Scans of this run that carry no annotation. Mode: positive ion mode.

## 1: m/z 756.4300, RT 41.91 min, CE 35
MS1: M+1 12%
# | MZ | Abundance
--- | --- | ---
1 | 738.383 | 31
2 | 737.383 | 83
3 | 625.383 | 258
4 | 624.390 | 999
5 | 608.375 | 11
6 | 607.381 | 44
7 | 606.409 | 30
8 | 596.331 | 15
9 | 586.461 | 152
10 | 585.367 | 599
11 | 526.388 | 19
12 | 525.346 | 102
13 | 508.311 | 13
14 | 454.231 | 33
15 | 355.375 | 13

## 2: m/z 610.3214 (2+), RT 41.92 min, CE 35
# | MZ | Abundance
--- | --- | ---
1 | 1073.620 | 11
2 | 1072.712 | 13
3 | 1051.662 | 11
4 | 1050.576 | 54
5 | 1049.556 | 64
6 | 806.504 | 23
7 | 805.416 | 50
8 | 740.434 | 19
9 | 526.551 | 122
10 | 525.585 | 999

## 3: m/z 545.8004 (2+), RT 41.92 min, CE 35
# | MZ | Abundance
--- | --- | ---
1 | 920.554 | 135
2 | 823.568 | 14
3 | 676.443 | 50
4 | 496.439 | 11
5 | 461.484 | 71
6 | 460.843 | 999

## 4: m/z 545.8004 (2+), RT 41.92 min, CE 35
# | MZ | Abundance
--- | --- | ---
1 | 921.505 | 34
2 | 920.552 | 87
3 | 677.529 | 14
4 | 676.432 | 33
5 | 462.048 | 24
6 | 461.009 | 999
7 | 245.127 | 11

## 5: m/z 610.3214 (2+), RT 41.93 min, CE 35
# | MZ | Abundance
--- | --- | ---
1 | 1073.642 | 10
2 | 1051.704 | 35
3 | 1050.615 | 95
4 | 1049.545 | 14
5 | 888.403 | 12
6 | 807.554 | 17
7 | 806.488 | 66
8 | 805.445 | 30
9 | 741.522 | 12
10 | 561.609 | 13
11 | 526.539 | 303
12 | 525.809 | 999

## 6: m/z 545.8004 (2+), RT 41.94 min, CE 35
# | MZ | Abundance
--- | --- | ---
1 | 921.483 | 10
2 | 920.475 | 117
3 | 676.405 | 50
4 | 496.325 | 19
5 | 460.885 | 999
6 | 245.088 | 10

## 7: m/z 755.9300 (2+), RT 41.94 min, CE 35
# | MZ | Abundance
--- | --- | ---
1 | 737.400 | 96
2 | 625.405 | 32
3 | 624.363 | 999
4 | 607.344 | 30
5 | 606.324 | 28
6 | 596.451 | 14
7 | 586.310 | 11
8 | 585.364 | 685
9 | 525.442 | 109
10 | 524.762 | 10
11 | 508.355 | 12
12 | 507.291 | 18
13 | 454.211 | 37
14 | 355.193 | 13

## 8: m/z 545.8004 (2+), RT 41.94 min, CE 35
# | MZ | Abundance
--- | --- | ---
1 | 921.554 | 40
2 | 920.554 | 95
3 | 677.458 | 14
4 | 676.445 | 36
5 | 461.974 | 22
6 | 461.012 | 999

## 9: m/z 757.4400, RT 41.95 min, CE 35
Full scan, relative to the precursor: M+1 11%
# | MZ | Abundance
--- | --- | ---
1 | 739.490 | 62
2 | 738.393 | 109
3 | 626.361 | 367
4 | 625.412 | 999
5 | 624.492 | 291
6 | 609.485 | 19
7 | 608.418 | 52
8 | 607.424 | 33
9 | 597.502 | 16
10 | 587.459 | 237
11 | 586.416 | 614
12 | 585.410 | 212
13 | 527.439 | 27
14 | 526.378 | 100
15 | 525.445 | 49
16 | 508.372 | 17
17 | 455.365 | 25
18 | 454.322 | 11

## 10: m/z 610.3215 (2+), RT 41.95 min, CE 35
# | MZ | Abundance
--- | --- | ---
1 | 1073.392 | 15
2 | 1051.626 | 39
3 | 1050.587 | 91
4 | 1049.755 | 20
5 | 903.518 | 11
6 | 807.598 | 13
7 | 806.543 | 51
8 | 805.490 | 33
9 | 561.304 | 24
10 | 527.514 | 12
11 | 526.555 | 239
12 | 525.819 | 999

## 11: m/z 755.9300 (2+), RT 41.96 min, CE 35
# | MZ | Abundance
--- | --- | ---
1 | 738.430 | 10
2 | 737.396 | 89
3 | 625.256 | 24
4 | 624.354 | 999
5 | 607.388 | 29
6 | 606.410 | 23
7 | 596.381 | 15
8 | 586.297 | 16
9 | 585.367 | 632
10 | 525.283 | 112
11 | 508.432 | 12
12 | 507.336 | 18
13 | 454.273 | 29
14 | 355.337 | 14

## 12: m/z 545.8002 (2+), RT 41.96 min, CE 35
# | MZ | Abundance
--- | --- | ---
1 | 921.497 | 42
2 | 920.571 | 81
3 | 677.530 | 15
4 | 676.469 | 40
5 | 462.058 | 31
6 | 461.001 | 999

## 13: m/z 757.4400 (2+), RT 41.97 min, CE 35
# | MZ | Abundance
--- | --- | ---
1 | 739.453 | 115
2 | 738.566 | 18
3 | 626.434 | 999
4 | 625.398 | 434
5 | 624.398 | 101
6 | 609.383 | 41
7 | 608.489 | 31
8 | 607.513 | 22
9 | 587.406 | 547
10 | 586.403 | 316
11 | 585.330 | 93
12 | 527.316 | 64
13 | 526.276 | 43
14 | 525.352 | 34
15 | 509.425 | 18
16 | 456.240 | 28
17 | 455.241 | 23
18 | 454.190 | 11

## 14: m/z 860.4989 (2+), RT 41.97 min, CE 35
# | MZ | Abundance
--- | --- | ---
1 | 1077.604 | 339
2 | 978.411 | 484
3 | 945.909 | 543
4 | 847.491 | 411
5 | 843.963 | 434
6 | 842.649 | 402
7 | 741.420 | 430
8 | 729.474 | 999
9 | 728.455 | 763
10 | 727.578 | 276
11 | 712.306 | 322
12 | 711.402 | 365
13 | 690.476 | 595
14 | 689.537 | 472
15 | 615.122 | 269
16 | 561.405 | 368
17 | 504.762 | 328
18 | 489.455 | 272

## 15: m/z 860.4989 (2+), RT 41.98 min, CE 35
# | MZ | Abundance
--- | --- | ---
1 | 1104.625 | 303
2 | 1094.502 | 262
3 | 1087.963 | 242
4 | 1017.892 | 302
5 | 968.123 | 243
6 | 948.015 | 288
7 | 944.571 | 330
8 | 937.821 | 374
9 | 843.564 | 474
10 | 842.406 | 400
11 | 834.865 | 362
12 | 832.762 | 334
13 | 729.424 | 999
14 | 728.536 | 235
15 | 691.718 | 313
16 | 690.511 | 346
17 | 616.407 | 333
18 | 503.427 | 235

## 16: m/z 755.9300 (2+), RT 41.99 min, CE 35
# | MZ | Abundance
--- | --- | ---
1 | 737.380 | 100
2 | 625.447 | 12
3 | 624.389 | 999
4 | 607.494 | 31
5 | 606.341 | 18
6 | 596.478 | 19
7 | 586.208 | 11
8 | 585.365 | 627
9 | 525.372 | 114
10 | 454.321 | 30
11 | 355.243 | 17

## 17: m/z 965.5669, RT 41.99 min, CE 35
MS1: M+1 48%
# | MZ | Abundance
--- | --- | ---
1 | 947.585 | 499
2 | 852.624 | 165
3 | 755.530 | 102
4 | 751.478 | 999
5 | 734.519 | 45
6 | 733.503 | 648
7 | 723.465 | 83
8 | 716.570 | 65
9 | 715.452 | 152
10 | 707.500 | 144
11 | 650.546 | 219
12 | 638.383 | 47
13 | 632.390 | 55
14 | 620.391 | 44
15 | 537.468 | 121
16 | 522.405 | 35
17 | 519.349 | 38
18 | 409.358 | 34

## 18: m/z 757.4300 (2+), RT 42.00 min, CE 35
# | MZ | Abundance
--- | --- | ---
1 | 739.469 | 106
2 | 738.670 | 34
3 | 626.395 | 999
4 | 625.403 | 443
5 | 624.379 | 116
6 | 609.478 | 30
7 | 608.453 | 42
8 | 607.549 | 30
9 | 598.534 | 16
10 | 587.407 | 517
11 | 586.418 | 312
12 | 585.364 | 93
13 | 527.341 | 64
14 | 526.329 | 60
15 | 525.316 | 29
16 | 456.326 | 19
17 | 455.329 | 34
18 | 356.270 | 14

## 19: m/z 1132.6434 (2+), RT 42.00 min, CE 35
# | MZ | Abundance
--- | --- | ---
1 | 1996.368 | 360
2 | 1979.025 | 544
3 | 1959.673 | 286
4 | 1944.737 | 334
5 | 1925.713 | 999
6 | 1901.770 | 418
7 | 1900.986 | 744
8 | 1893.892 | 695
9 | 1882.663 | 362
10 | 1880.349 | 529
11 | 1851.149 | 457
12 | 1846.744 | 390
13 | 1810.863 | 373
14 | 1715.957 | 287
15 | 1019.254 | 277
16 | 1018.583 | 342
17 | 1012.673 | 264
18 | 1000.904 | 377

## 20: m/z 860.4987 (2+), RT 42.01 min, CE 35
# | MZ | Abundance
--- | --- | ---
1 | 1478.740 | 342
2 | 1227.942 | 356
3 | 1095.647 | 366
4 | 1055.771 | 538
5 | 1020.649 | 429
6 | 1013.415 | 390
7 | 1002.692 | 473
8 | 921.733 | 368
9 | 847.796 | 418
10 | 842.631 | 426
11 | 794.010 | 455
12 | 782.932 | 632
13 | 780.878 | 685
14 | 729.458 | 999
15 | 725.504 | 422
16 | 690.471 | 427
17 | 647.299 | 599
18 | 583.467 | 515

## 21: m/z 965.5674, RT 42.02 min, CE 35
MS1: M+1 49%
# | MZ | Abundance
--- | --- | ---
1 | 947.525 | 474
2 | 921.626 | 36
3 | 852.592 | 180
4 | 755.431 | 113
5 | 751.459 | 999
6 | 734.460 | 58
7 | 733.454 | 647
8 | 723.583 | 96
9 | 716.580 | 46
10 | 715.439 | 121
11 | 707.519 | 109
12 | 689.472 | 40
13 | 650.510 | 217
14 | 638.529 | 52
15 | 632.349 | 35
16 | 622.480 | 32
17 | 537.305 | 112
18 | 391.394 | 35

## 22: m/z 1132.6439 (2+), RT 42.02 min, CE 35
# | MZ | Abundance
--- | --- | ---
1 | 1996.599 | 999
2 | 1991.896 | 364
3 | 1987.538 | 169
4 | 1980.430 | 206
5 | 1976.672 | 615
6 | 1974.907 | 160
7 | 1962.385 | 69
8 | 1959.991 | 92
9 | 1956.319 | 47
10 | 1953.724 | 296
11 | 1952.940 | 91
12 | 1942.207 | 40
13 | 1937.491 | 122
14 | 1934.338 | 63
15 | 1098.170 | 40
16 | 1018.996 | 124
17 | 1009.839 | 103
18 | 854.687 | 55

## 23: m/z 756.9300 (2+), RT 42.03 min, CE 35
# | MZ | Abundance
--- | --- | ---
1 | 738.409 | 112
2 | 625.381 | 999
3 | 624.540 | 283
4 | 608.510 | 31
5 | 607.414 | 41
6 | 597.431 | 17
7 | 586.370 | 613
8 | 585.417 | 201
9 | 526.367 | 81
10 | 525.354 | 49
11 | 508.326 | 24
12 | 455.286 | 29
13 | 454.180 | 25

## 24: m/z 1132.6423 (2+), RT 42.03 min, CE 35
# | MZ | Abundance
--- | --- | ---
1 | 1999.665 | 51
2 | 1997.417 | 39
3 | 1990.068 | 999
4 | 1986.519 | 120
5 | 1966.492 | 121
6 | 1954.837 | 36
7 | 1951.341 | 28
8 | 1930.282 | 29
9 | 1919.218 | 73
10 | 1905.606 | 89
11 | 1900.993 | 97
12 | 1871.318 | 37
13 | 1850.077 | 40
14 | 1841.093 | 36
15 | 1276.551 | 28
16 | 1115.322 | 25
17 | 1018.685 | 42
18 | 1000.592 | 40

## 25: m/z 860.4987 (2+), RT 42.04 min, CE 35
# | MZ | Abundance
--- | --- | ---
1 | 1216.940 | 401
2 | 1216.270 | 529
3 | 1018.293 | 568
4 | 999.017 | 627
5 | 940.977 | 353
6 | 842.581 | 401
7 | 841.552 | 521
8 | 818.880 | 627
9 | 811.333 | 510
10 | 752.760 | 394
11 | 729.495 | 899
12 | 728.310 | 999
13 | 711.131 | 683
14 | 690.533 | 493
15 | 647.188 | 406
16 | 616.566 | 433
17 | 598.193 | 369
18 | 583.779 | 625

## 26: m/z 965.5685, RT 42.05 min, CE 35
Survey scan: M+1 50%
# | MZ | Abundance
--- | --- | ---
1 | 947.561 | 457
2 | 852.545 | 206
3 | 755.536 | 100
4 | 751.475 | 999
5 | 733.495 | 680
6 | 723.583 | 60
7 | 716.484 | 52
8 | 715.436 | 112
9 | 707.605 | 104
10 | 650.433 | 215
11 | 638.482 | 54
12 | 632.376 | 41
13 | 622.508 | 44
14 | 620.415 | 42
15 | 541.451 | 36
16 | 537.336 | 107
17 | 522.376 | 37
18 | 409.309 | 32

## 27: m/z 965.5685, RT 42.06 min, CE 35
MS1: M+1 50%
# | MZ | Abundance
--- | --- | ---
1 | 948.563 | 261
2 | 947.550 | 400
3 | 853.492 | 91
4 | 852.549 | 130
5 | 755.474 | 113
6 | 752.471 | 335
7 | 751.490 | 999
8 | 734.461 | 280
9 | 733.489 | 627
10 | 723.483 | 80
11 | 716.493 | 73
12 | 715.413 | 95
13 | 707.511 | 82
14 | 651.549 | 80
15 | 650.435 | 194
16 | 638.470 | 45
17 | 632.467 | 50
18 | 537.435 | 100

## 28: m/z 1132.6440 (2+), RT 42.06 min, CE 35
# | MZ | Abundance
--- | --- | ---
1 | 1999.819 | 744
2 | 1997.436 | 105
3 | 1994.701 | 190
4 | 1992.790 | 132
5 | 1991.700 | 815
6 | 1985.651 | 174
7 | 1983.481 | 270
8 | 1973.921 | 246
9 | 1955.963 | 301
10 | 1953.020 | 210
11 | 1947.328 | 116
12 | 1945.395 | 999
13 | 1817.516 | 173
14 | 1789.650 | 101
15 | 1114.381 | 159
16 | 1041.257 | 97
17 | 1018.987 | 359
18 | 1010.304 | 125

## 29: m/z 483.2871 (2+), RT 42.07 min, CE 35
# | MZ | Abundance
--- | --- | ---
1 | 751.451 | 469
2 | 737.440 | 28
3 | 733.492 | 50
4 | 650.465 | 377
5 | 545.305 | 78
6 | 522.399 | 47
7 | 474.370 | 999
8 | 465.871 | 30
9 | 465.251 | 23
10 | 461.300 | 42
11 | 460.209 | 32
12 | 452.173 | 16
13 | 444.343 | 19
14 | 424.675 | 53
15 | 421.305 | 88
16 | 415.719 | 43
17 | 316.262 | 202
18 | 215.138 | 87

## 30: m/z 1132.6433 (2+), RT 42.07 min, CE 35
# | MZ | Abundance
--- | --- | ---
1 | 1999.401 | 72
2 | 1997.177 | 61
3 | 1993.928 | 183
4 | 1986.984 | 360
5 | 1984.929 | 175
6 | 1984.032 | 172
7 | 1982.065 | 463
8 | 1957.741 | 232
9 | 1950.300 | 999
10 | 1946.558 | 75
11 | 1945.247 | 66
12 | 1941.189 | 280
13 | 1936.087 | 84
14 | 1925.050 | 133
15 | 1895.472 | 200
16 | 1119.776 | 62
17 | 1078.928 | 78
18 | 1015.669 | 61

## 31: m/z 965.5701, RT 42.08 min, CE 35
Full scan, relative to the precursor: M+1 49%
# | MZ | Abundance
--- | --- | ---
1 | 948.581 | 235
2 | 947.585 | 395
3 | 853.617 | 60
4 | 852.522 | 135
5 | 755.418 | 110
6 | 752.577 | 341
7 | 751.487 | 999
8 | 734.490 | 263
9 | 733.478 | 599
10 | 723.567 | 75
11 | 716.480 | 66
12 | 715.485 | 95
13 | 707.552 | 121
14 | 651.524 | 55
15 | 650.482 | 218
16 | 638.379 | 46
17 | 541.436 | 42
18 | 537.406 | 113

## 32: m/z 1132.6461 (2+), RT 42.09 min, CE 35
# | MZ | Abundance
--- | --- | ---
1 | 1998.244 | 69
2 | 1997.087 | 55
3 | 1991.878 | 999
4 | 1985.814 | 206
5 | 1978.922 | 62
6 | 1971.906 | 169
7 | 1970.792 | 193
8 | 1957.576 | 53
9 | 1949.898 | 214
10 | 1937.862 | 41
11 | 1933.408 | 70
12 | 1915.414 | 66
13 | 1902.734 | 54
14 | 1753.325 | 154
15 | 1572.365 | 57
16 | 1114.274 | 46
17 | 1009.850 | 56
18 | 1000.708 | 44

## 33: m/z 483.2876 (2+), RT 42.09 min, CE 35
# | MZ | Abundance
--- | --- | ---
1 | 751.476 | 483
2 | 737.605 | 20
3 | 734.468 | 14
4 | 733.472 | 38
5 | 650.411 | 364
6 | 545.350 | 66
7 | 522.397 | 54
8 | 474.370 | 999
9 | 465.525 | 64
10 | 461.328 | 24
11 | 460.315 | 44
12 | 452.420 | 19
13 | 444.225 | 29
14 | 424.714 | 58
15 | 421.334 | 95
16 | 415.758 | 31
17 | 316.261 | 178
18 | 215.075 | 94

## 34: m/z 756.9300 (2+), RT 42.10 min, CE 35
# | MZ | Abundance
--- | --- | ---
1 | 738.428 | 121
2 | 626.478 | 14
3 | 625.405 | 999
4 | 624.531 | 296
5 | 608.476 | 22
6 | 607.500 | 40
7 | 597.400 | 18
8 | 586.374 | 518
9 | 585.384 | 177
10 | 526.277 | 70
11 | 525.334 | 47
12 | 508.470 | 17
13 | 455.306 | 11
14 | 454.296 | 25
15 | 355.266 | 20

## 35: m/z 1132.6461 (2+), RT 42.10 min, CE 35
# | MZ | Abundance
--- | --- | ---
1 | 1999.995 | 99
2 | 1998.794 | 116
3 | 1994.047 | 999
4 | 1986.378 | 116
5 | 1976.533 | 361
6 | 1974.111 | 136
7 | 1972.179 | 130
8 | 1960.176 | 195
9 | 1959.320 | 110
10 | 1938.017 | 845
11 | 1920.724 | 179
12 | 1758.674 | 261
13 | 1386.855 | 117
14 | 1115.154 | 121
15 | 1073.637 | 88
16 | 1019.095 | 276
17 | 1010.015 | 160
18 | 1000.552 | 163

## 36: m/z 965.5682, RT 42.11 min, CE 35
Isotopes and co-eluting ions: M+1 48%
# | MZ | Abundance
--- | --- | ---
1 | 948.584 | 243
2 | 947.582 | 379
3 | 853.692 | 53
4 | 852.562 | 141
5 | 755.481 | 103
6 | 752.514 | 332
7 | 751.483 | 999
8 | 734.480 | 294
9 | 733.473 | 649
10 | 723.474 | 92
11 | 716.471 | 102
12 | 715.482 | 110
13 | 707.511 | 94
14 | 651.523 | 78
15 | 650.461 | 209
16 | 638.438 | 42
17 | 537.325 | 98
18 | 522.445 | 47

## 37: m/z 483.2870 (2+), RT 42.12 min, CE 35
# | MZ | Abundance
--- | --- | ---
1 | 751.464 | 455
2 | 737.404 | 31
3 | 733.500 | 54
4 | 650.505 | 372
5 | 545.306 | 51
6 | 527.502 | 16
7 | 522.408 | 45
8 | 475.507 | 16
9 | 474.365 | 999
10 | 465.544 | 69
11 | 461.330 | 27
12 | 460.300 | 57
13 | 444.231 | 20
14 | 424.734 | 45
15 | 421.321 | 99
16 | 415.779 | 60
17 | 316.237 | 167
18 | 215.149 | 96

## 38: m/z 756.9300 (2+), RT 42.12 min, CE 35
# | MZ | Abundance
--- | --- | ---
1 | 738.464 | 104
2 | 626.390 | 12
3 | 625.412 | 999
4 | 624.492 | 290
5 | 608.486 | 44
6 | 607.358 | 43
7 | 597.500 | 27
8 | 586.385 | 572
9 | 585.442 | 236
10 | 526.386 | 110
11 | 525.278 | 45
12 | 508.463 | 14
13 | 455.276 | 41
14 | 454.341 | 26
15 | 356.371 | 11
16 | 355.221 | 11

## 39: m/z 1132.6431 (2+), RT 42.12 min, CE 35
# | MZ | Abundance
--- | --- | ---
1 | 1997.720 | 90
2 | 1995.691 | 205
3 | 1994.932 | 51
4 | 1993.925 | 298
5 | 1991.090 | 999
6 | 1988.109 | 68
7 | 1984.525 | 342
8 | 1977.562 | 215
9 | 1974.542 | 57
10 | 1970.243 | 108
11 | 1957.503 | 98
12 | 1955.687 | 74
13 | 1926.942 | 34
14 | 1919.750 | 53
15 | 1901.363 | 44
16 | 1890.956 | 163
17 | 1250.105 | 42
18 | 1116.729 | 29

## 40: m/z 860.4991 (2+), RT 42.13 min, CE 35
# | MZ | Abundance
--- | --- | ---
1 | 1135.233 | 572
2 | 1129.376 | 629
3 | 1064.875 | 543
4 | 1017.869 | 480
5 | 1016.957 | 840
6 | 1013.678 | 427
7 | 991.399 | 439
8 | 954.938 | 586
9 | 951.434 | 634
10 | 850.784 | 481
11 | 834.026 | 578
12 | 832.674 | 999
13 | 747.566 | 398
14 | 735.159 | 652
15 | 729.321 | 742
16 | 728.263 | 441
17 | 630.583 | 606
18 | 616.252 | 663

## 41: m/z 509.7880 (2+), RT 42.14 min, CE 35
# | MZ | Abundance
--- | --- | ---
1 | 853.540 | 333
2 | 836.558 | 176
3 | 792.516 | 212
4 | 791.551 | 775
5 | 697.351 | 217
6 | 680.414 | 258
7 | 663.372 | 180
8 | 662.462 | 370
9 | 584.289 | 238
10 | 567.344 | 193
11 | 548.461 | 179
12 | 501.158 | 659
13 | 492.569 | 316
14 | 435.397 | 495
15 | 427.365 | 999
16 | 418.758 | 751
17 | 410.156 | 286
18 | 322.199 | 449

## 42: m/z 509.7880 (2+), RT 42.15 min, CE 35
# | MZ | Abundance
--- | --- | ---
1 | 854.583 | 133
2 | 853.558 | 278
3 | 792.540 | 220
4 | 791.541 | 614
5 | 697.341 | 208
6 | 680.278 | 219
7 | 663.387 | 184
8 | 662.532 | 348
9 | 584.358 | 157
10 | 548.481 | 160
11 | 501.257 | 547
12 | 492.644 | 290
13 | 435.368 | 409
14 | 427.446 | 999
15 | 418.948 | 726
16 | 410.184 | 264
17 | 322.208 | 440
18 | 228.011 | 144

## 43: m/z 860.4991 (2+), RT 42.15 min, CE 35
# | MZ | Abundance
--- | --- | ---
1 | 1673.127 | 266
2 | 1281.785 | 188
3 | 1267.912 | 375
4 | 1142.191 | 299
5 | 1116.460 | 281
6 | 942.424 | 999
7 | 851.854 | 546
8 | 832.934 | 852
9 | 813.643 | 243
10 | 806.689 | 368
11 | 795.059 | 722
12 | 759.425 | 259
13 | 738.655 | 539
14 | 729.590 | 184
15 | 727.947 | 188
16 | 617.360 | 281
17 | 509.374 | 262
18 | 465.325 | 276

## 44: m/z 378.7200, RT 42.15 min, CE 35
# | MZ | Abundance
--- | --- | ---
1 | 371.223 | 33
2 | 370.297 | 79
3 | 369.422 | 999
4 | 361.281 | 72
5 | 360.253 | 494
6 | 355.261 | 63
7 | 346.765 | 55
8 | 342.164 | 43
9 | 312.709 | 175
10 | 298.696 | 59
11 | 293.278 | 48
12 | 284.199 | 23
13 | 231.173 | 80
14 | 227.272 | 13
15 | 226.171 | 124
16 | 171.006 | 147
17 | 143.033 | 52
18 | 132.043 | 216

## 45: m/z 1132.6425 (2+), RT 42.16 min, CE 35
# | MZ | Abundance
--- | --- | ---
1 | 1999.911 | 999
2 | 1992.680 | 356
3 | 1988.813 | 166
4 | 1987.277 | 265
5 | 1981.845 | 292
6 | 1975.806 | 132
7 | 1970.443 | 192
8 | 1969.037 | 202
9 | 1957.422 | 178
10 | 1953.497 | 783
11 | 1948.815 | 964
12 | 1907.542 | 652
13 | 1892.868 | 622
14 | 1891.541 | 131
15 | 1886.803 | 364
16 | 1881.566 | 159
17 | 1600.980 | 320
18 | 1001.072 | 125

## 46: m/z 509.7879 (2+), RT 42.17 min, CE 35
# | MZ | Abundance
--- | --- | ---
1 | 905.583 | 161
2 | 853.478 | 407
3 | 836.554 | 160
4 | 792.642 | 209
5 | 791.546 | 889
6 | 697.343 | 251
7 | 680.266 | 309
8 | 662.526 | 497
9 | 584.336 | 249
10 | 567.334 | 191
11 | 501.481 | 526
12 | 500.814 | 323
13 | 492.572 | 328
14 | 435.384 | 496
15 | 427.387 | 999
16 | 418.758 | 812
17 | 410.267 | 285
18 | 322.329 | 580

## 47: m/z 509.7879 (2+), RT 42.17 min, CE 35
# | MZ | Abundance
--- | --- | ---
1 | 853.617 | 304
2 | 836.521 | 195
3 | 792.599 | 379
4 | 791.535 | 707
5 | 697.398 | 203
6 | 680.424 | 270
7 | 662.444 | 231
8 | 548.292 | 179
9 | 501.993 | 171
10 | 501.213 | 721
11 | 492.552 | 297
12 | 487.721 | 161
13 | 435.360 | 431
14 | 427.951 | 193
15 | 427.292 | 999
16 | 418.916 | 619
17 | 410.497 | 306
18 | 322.229 | 475

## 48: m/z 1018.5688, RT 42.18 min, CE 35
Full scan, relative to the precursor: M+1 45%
# | MZ | Abundance
--- | --- | ---
1 | 1001.622 | 538
2 | 1000.650 | 116
3 | 983.620 | 61
4 | 888.582 | 68
5 | 871.573 | 999
6 | 854.550 | 61
7 | 853.585 | 308
8 | 836.540 | 48
9 | 791.604 | 52
10 | 697.391 | 51
11 | 680.367 | 55
12 | 662.532 | 574
13 | 645.532 | 70
14 | 635.527 | 46
15 | 584.290 | 66
16 | 567.430 | 53
17 | 522.312 | 69
18 | 515.573 | 52

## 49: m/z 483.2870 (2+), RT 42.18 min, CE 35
# | MZ | Abundance
--- | --- | ---
1 | 752.571 | 100
2 | 751.458 | 346
3 | 737.585 | 16
4 | 733.580 | 33
5 | 651.513 | 74
6 | 650.413 | 333
7 | 545.336 | 45
8 | 522.359 | 40
9 | 474.506 | 999
10 | 465.604 | 58
11 | 461.327 | 20
12 | 460.452 | 37
13 | 444.228 | 23
14 | 424.901 | 63
15 | 421.301 | 75
16 | 415.798 | 35
17 | 316.192 | 173
18 | 215.109 | 87

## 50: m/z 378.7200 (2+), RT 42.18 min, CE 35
# | MZ | Abundance
--- | --- | ---
1 | 625.371 | 269
2 | 624.384 | 999
3 | 607.410 | 90
4 | 586.381 | 63
5 | 585.381 | 324
6 | 525.298 | 141
7 | 396.200 | 135
8 | 369.819 | 196
9 | 369.166 | 156
10 | 361.356 | 36
11 | 360.258 | 244
12 | 355.081 | 37
13 | 312.756 | 107
14 | 293.328 | 32
15 | 231.165 | 35
16 | 226.142 | 46
17 | 170.904 | 87
18 | 132.071 | 92

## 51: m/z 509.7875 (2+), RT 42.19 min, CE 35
# | MZ | Abundance
--- | --- | ---
1 | 853.554 | 399
2 | 836.573 | 164
3 | 792.584 | 168
4 | 791.587 | 935
5 | 680.244 | 286
6 | 662.542 | 447
7 | 584.309 | 187
8 | 567.410 | 194
9 | 548.456 | 167
10 | 501.538 | 450
11 | 500.848 | 277
12 | 492.666 | 358
13 | 435.384 | 425
14 | 427.323 | 999
15 | 418.836 | 939
16 | 410.145 | 445
17 | 322.277 | 461
18 | 228.081 | 189

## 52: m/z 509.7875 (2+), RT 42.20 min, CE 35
# | MZ | Abundance
--- | --- | ---
1 | 854.570 | 197
2 | 853.541 | 382
3 | 836.534 | 173
4 | 792.553 | 339
5 | 791.560 | 788
6 | 697.403 | 250
7 | 680.367 | 232
8 | 663.434 | 190
9 | 662.521 | 287
10 | 584.343 | 249
11 | 501.872 | 228
12 | 501.175 | 762
13 | 492.532 | 258
14 | 435.361 | 355
15 | 427.424 | 999
16 | 418.877 | 939
17 | 410.167 | 378
18 | 322.365 | 451

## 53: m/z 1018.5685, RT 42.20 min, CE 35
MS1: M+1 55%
# | MZ | Abundance
--- | --- | ---
1 | 1001.649 | 458
2 | 1000.762 | 201
3 | 983.647 | 70
4 | 871.593 | 999
5 | 854.632 | 63
6 | 853.536 | 321
7 | 836.621 | 64
8 | 819.491 | 51
9 | 791.668 | 64
10 | 680.571 | 59
11 | 662.500 | 593
12 | 645.530 | 76
13 | 635.451 | 53
14 | 584.294 | 49
15 | 567.384 | 62
16 | 548.557 | 51
17 | 522.336 | 53
18 | 515.516 | 69

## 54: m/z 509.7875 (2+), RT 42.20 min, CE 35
# | MZ | Abundance
--- | --- | ---
1 | 854.572 | 165
2 | 853.516 | 345
3 | 792.575 | 365
4 | 791.552 | 720
5 | 697.379 | 251
6 | 680.311 | 238
7 | 662.547 | 304
8 | 584.263 | 206
9 | 567.332 | 166
10 | 501.910 | 191
11 | 501.218 | 794
12 | 492.529 | 233
13 | 435.411 | 463
14 | 427.953 | 440
15 | 427.346 | 936
16 | 418.935 | 999
17 | 410.415 | 406
18 | 322.302 | 469

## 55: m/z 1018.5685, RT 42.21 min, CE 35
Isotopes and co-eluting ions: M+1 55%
# | MZ | Abundance
--- | --- | ---
1 | 1002.609 | 283
2 | 1001.650 | 647
3 | 1000.663 | 146
4 | 984.570 | 78
5 | 872.602 | 478
6 | 871.603 | 999
7 | 854.551 | 226
8 | 853.592 | 380
9 | 836.467 | 105
10 | 791.520 | 100
11 | 697.538 | 66
12 | 680.412 | 105
13 | 663.443 | 318
14 | 662.485 | 719
15 | 645.458 | 103
16 | 584.323 | 91
17 | 567.347 | 75
18 | 515.469 | 70

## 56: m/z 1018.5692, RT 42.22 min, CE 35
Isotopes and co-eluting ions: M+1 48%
# | MZ | Abundance
--- | --- | ---
1 | 1001.597 | 549
2 | 1000.581 | 163
3 | 984.583 | 47
4 | 983.544 | 84
5 | 871.563 | 999
6 | 853.564 | 306
7 | 836.441 | 81
8 | 825.610 | 55
9 | 791.541 | 48
10 | 697.476 | 53
11 | 680.193 | 63
12 | 662.512 | 521
13 | 645.426 | 61
14 | 635.414 | 56
15 | 584.437 | 84
16 | 567.249 | 48
17 | 522.401 | 53
18 | 515.433 | 77

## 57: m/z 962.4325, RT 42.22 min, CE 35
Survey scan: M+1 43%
# | MZ | Abundance
--- | --- | ---
1 | 944.602 | 45
2 | 943.733 | 16
3 | 849.480 | 78
4 | 831.449 | 87
5 | 788.527 | 999
6 | 771.532 | 27
7 | 702.392 | 66
8 | 675.565 | 29
9 | 657.409 | 29
10 | 528.478 | 31
11 | 443.315 | 28

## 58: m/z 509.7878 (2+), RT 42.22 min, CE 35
# | MZ | Abundance
--- | --- | ---
1 | 854.589 | 162
2 | 853.526 | 335
3 | 792.554 | 449
4 | 791.556 | 546
5 | 697.360 | 189
6 | 680.225 | 194
7 | 662.554 | 283
8 | 584.275 | 177
9 | 567.357 | 138
10 | 502.042 | 230
11 | 501.221 | 607
12 | 492.607 | 197
13 | 436.341 | 174
14 | 435.412 | 374
15 | 427.503 | 999
16 | 418.959 | 859
17 | 410.177 | 269
18 | 322.274 | 407

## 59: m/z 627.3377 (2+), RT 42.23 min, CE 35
# | MZ | Abundance
--- | --- | ---
1 | 1042.569 | 27
2 | 1041.578 | 158
3 | 879.566 | 179
4 | 878.501 | 999
5 | 781.565 | 27
6 | 634.573 | 40
7 | 617.182 | 22
8 | 592.375 | 73
9 | 576.196 | 21
10 | 571.123 | 19
11 | 521.431 | 966
12 | 502.469 | 22
13 | 439.875 | 110
14 | 376.219 | 132
15 | 331.152 | 122
16 | 303.134 | 21
17 | 245.064 | 21
18 | 213.055 | 50

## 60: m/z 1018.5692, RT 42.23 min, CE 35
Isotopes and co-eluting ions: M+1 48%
# | MZ | Abundance
--- | --- | ---
1 | 1002.695 | 651
2 | 1001.622 | 479
3 | 1000.792 | 180
4 | 984.677 | 82
5 | 966.660 | 92
6 | 872.696 | 837
7 | 871.592 | 999
8 | 855.588 | 96
9 | 854.538 | 400
10 | 853.589 | 370
11 | 836.646 | 142
12 | 791.715 | 101
13 | 663.525 | 581
14 | 662.549 | 619
15 | 645.478 | 150
16 | 584.343 | 165
17 | 539.156 | 100
18 | 522.299 | 80

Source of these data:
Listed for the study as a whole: food metagenome, blank sample
Mass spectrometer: LTQ-FT (Thermo Fisher Scientific)
Run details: food: Cheeses (processed); organism: food metagenome
Dataset: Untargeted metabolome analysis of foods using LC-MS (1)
